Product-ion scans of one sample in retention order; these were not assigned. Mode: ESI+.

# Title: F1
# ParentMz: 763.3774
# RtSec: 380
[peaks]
421.232, 100
422.234, 24
365.136, 20
321.143, 10
400.260, 8
366.137, 6
221.056, 6
423.234, 6
133.883, 5
555.002, 5
//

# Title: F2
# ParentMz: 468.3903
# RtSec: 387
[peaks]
451.358, 100
125.098, 76
215.105, 61
93.071, 55
413.304, 53
468.383, 52
370.304, 50
297.240, 44
451.292, 44
134.087, 42
//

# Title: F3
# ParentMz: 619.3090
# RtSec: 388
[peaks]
619.310, 100
499.361, 16
500.362, 3
239.091, 3
539.352, 2
319.215, 2
517.385, 2
309.128, 2
347.268, 2
307.178, 2
//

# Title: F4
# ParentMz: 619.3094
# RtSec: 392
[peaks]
619.310, 100
499.363, 16
319.227, 10
133.088, 9
322.197, 8
124.077, 8
167.111, 7
617.342, 7
213.113, 7
337.102, 7
//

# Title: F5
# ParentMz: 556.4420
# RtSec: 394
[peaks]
117.089, 100
99.046, 97
510.353, 94
556.450, 85
507.363, 84
473.350, 82
317.174, 63
419.168, 63
191.111, 62
507.910, 61
//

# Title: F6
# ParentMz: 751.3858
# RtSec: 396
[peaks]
751.384, 100
219.127, 30
650.445, 28
713.940, 25
168.109, 24
651.461, 22
740.908, 22
117.090, 21
133.088, 21
102.068, 20
//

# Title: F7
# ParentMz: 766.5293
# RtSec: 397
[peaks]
766.529, 100
416.389, 58
688.519, 54
393.315, 41
395.191, 37
453.177, 33
197.082, 30
133.083, 30
290.181, 28
352.274, 27
//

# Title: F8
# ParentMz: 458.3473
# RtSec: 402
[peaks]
441.323, 100
458.341, 60
315.184, 40
121.064, 36
442.317, 30
97.064, 22
273.170, 22
150.098, 21
195.124, 21
317.231, 21
//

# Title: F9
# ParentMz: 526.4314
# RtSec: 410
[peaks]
526.424, 100
510.404, 65
444.338, 54
443.332, 45
177.115, 34
437.276, 32
509.403, 29
149.135, 28
109.104, 28
102.070, 24
//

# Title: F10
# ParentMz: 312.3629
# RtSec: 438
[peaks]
312.363, 100
97.103, 1
108.093, 1
121.101, 1
219.209, 1
291.751, 1
118.850, 1
297.288, 1
109.096, 1
111.081, 1
//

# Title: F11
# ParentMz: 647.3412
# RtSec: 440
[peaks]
647.340, 100
527.390, 25
645.432, 12
160.146, 9
369.294, 8
323.725, 8
506.348, 8
559.802, 8
436.225, 8
89.057, 8
//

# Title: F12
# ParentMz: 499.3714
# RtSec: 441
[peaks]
497.362, 100
499.376, 89
177.113, 88
133.084, 86
490.856, 79
491.358, 78
427.944, 46
461.378, 42
296.708, 41
493.342, 41
//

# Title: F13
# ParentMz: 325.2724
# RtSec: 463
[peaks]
325.270, 100
307.203, 23
251.231, 22
283.166, 19
109.100, 18
252.939, 16
285.281, 15
306.245, 15
280.233, 13
309.220, 13
//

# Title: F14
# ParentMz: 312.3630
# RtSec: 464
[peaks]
312.364, 100
300.332, 8
129.091, 7
131.102, 7
310.242, 6
161.101, 6
181.006, 6
276.876, 6
251.238, 5
207.217, 5
//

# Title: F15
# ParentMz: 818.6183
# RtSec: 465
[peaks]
818.618, 100
133.085, 18
89.060, 17
802.590, 12
457.313, 10
205.141, 10
178.126, 10
801.605, 9
221.136, 9
252.206, 8
//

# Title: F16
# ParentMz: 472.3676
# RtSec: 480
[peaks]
472.369, 100
133.085, 30
351.201, 28
177.114, 17
340.716, 14
349.223, 14
352.202, 13
351.692, 11
87.048, 11
200.130, 10
//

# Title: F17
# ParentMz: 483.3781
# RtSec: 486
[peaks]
483.378, 100
481.364, 62
464.398, 19
165.102, 19
230.147, 19
84.056, 17
123.045, 16
166.123, 16
480.395, 16
215.134, 15
//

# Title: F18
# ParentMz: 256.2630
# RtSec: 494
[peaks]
256.261, 100
239.159, 39
239.195, 33
173.011, 28
170.946, 24
197.124, 21
118.967, 19
//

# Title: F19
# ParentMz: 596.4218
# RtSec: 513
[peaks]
593.945, 100
133.085, 76
585.428, 72
177.112, 65
89.061, 58
585.931, 55
584.927, 49
587.407, 48
596.422, 48
221.139, 38
//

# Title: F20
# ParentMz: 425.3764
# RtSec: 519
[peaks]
109.102, 100
425.370, 73
153.108, 62
189.170, 60
226.214, 55
139.110, 52
165.122, 52
85.069, 52
289.900, 52
175.140, 49
//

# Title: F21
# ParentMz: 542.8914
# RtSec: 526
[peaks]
173.154, 100
117.090, 58
115.112, 50
175.133, 31
231.194, 29
243.177, 23
234.179, 23
232.197, 19
159.138, 18
233.177, 17
//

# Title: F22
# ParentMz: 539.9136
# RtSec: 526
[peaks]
173.154, 100
115.112, 67
117.090, 49
175.133, 20
405.327, 17
231.199, 16
81.032, 16
174.157, 16
365.292, 15
101.097, 14
//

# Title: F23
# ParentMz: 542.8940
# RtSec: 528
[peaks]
115.112, 100
117.090, 97
173.154, 69
185.131, 40
101.096, 33
233.219, 27
289.238, 24
233.175, 23
81.032, 22
174.155, 22
//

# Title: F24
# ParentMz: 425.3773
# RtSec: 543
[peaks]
425.380, 100
90.976, 53
109.099, 48
219.211, 47
244.229, 34
107.086, 33
121.105, 32
123.117, 32
133.104, 31
423.359, 31
//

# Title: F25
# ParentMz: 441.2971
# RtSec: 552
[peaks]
439.375, 100
441.300, 85
273.111, 21
344.201, 19
156.136, 17
226.212, 17
109.104, 16
226.276, 16
327.222, 16
107.074, 16
//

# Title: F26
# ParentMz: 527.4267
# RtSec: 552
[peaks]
527.429, 100
525.411, 27
99.081, 22
184.887, 20
525.405, 19
301.235, 18
378.771, 18
525.492, 18
325.326, 17
139.150, 17
//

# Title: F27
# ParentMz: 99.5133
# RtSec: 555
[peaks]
97.009, 100
//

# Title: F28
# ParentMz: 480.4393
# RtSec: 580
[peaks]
226.216, 100
244.228, 36
227.220, 31
245.234, 22
185.895, 14
149.096, 13
205.155, 13
432.760, 13
97.105, 12
125.097, 12
//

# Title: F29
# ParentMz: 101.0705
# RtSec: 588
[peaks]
101.072, 100
96.007, 29
//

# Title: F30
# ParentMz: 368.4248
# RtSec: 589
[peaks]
368.426, 100
184.890, 14
298.859, 7
109.098, 6
80.949, 6
207.036, 6
202.901, 6
283.775, 6
366.134, 5
175.130, 5
//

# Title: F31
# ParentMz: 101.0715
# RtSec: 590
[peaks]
101.070, 100
100.113, 20
//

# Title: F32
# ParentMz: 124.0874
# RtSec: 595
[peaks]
124.087, 100
123.089, 32
123.965, 18
124.063, 11
124.037, 11
//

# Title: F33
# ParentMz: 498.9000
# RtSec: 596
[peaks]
226.952, 100
362.927, 64
90.976, 50
158.964, 22
294.943, 19
227.955, 18
346.791, 18
277.197, 17
229.002, 16
107.969, 16
//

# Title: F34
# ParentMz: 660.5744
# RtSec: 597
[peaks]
281.245, 100
320.861, 60
252.876, 57
658.466, 52
253.213, 45
619.392, 45
368.259, 40
185.138, 40
635.410, 36
173.154, 35
//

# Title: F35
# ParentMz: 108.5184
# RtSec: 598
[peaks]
98.012, 100
87.004, 41
88.004, 41
90.946, 41
100.020, 37
107.017, 35
106.013, 35
97.015, 34
87.972, 29
89.967, 28
//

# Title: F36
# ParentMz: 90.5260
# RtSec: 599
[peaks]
88.023, 100
79.018, 28
87.967, 6
87.994, 5
76.046, 5
87.003, 5
80.054, 4
88.098, 4
88.118, 2
//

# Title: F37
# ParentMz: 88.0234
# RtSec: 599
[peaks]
88.023, 100
79.018, 34
78.999, 12
//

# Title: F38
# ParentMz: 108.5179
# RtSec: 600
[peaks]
87.004, 100
96.010, 65
90.947, 63
86.005, 32
99.014, 20
97.007, 15
98.014, 13
88.022, 10
106.018, 10
95.009, 10
//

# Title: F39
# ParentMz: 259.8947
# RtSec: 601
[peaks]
259.896, 100
249.917, 58
255.922, 38
247.896, 38
256.884, 37
242.890, 36
226.898, 35
208.881, 33
189.887, 30
224.885, 30
//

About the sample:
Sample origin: Homo sapiens
Instrument: maXis
Sample: method: C18 positive ESI, maXis Q-TOF; clinical group: healthy; material: skin swab, Arm; treatment: personal products resumed; time: week 9
Data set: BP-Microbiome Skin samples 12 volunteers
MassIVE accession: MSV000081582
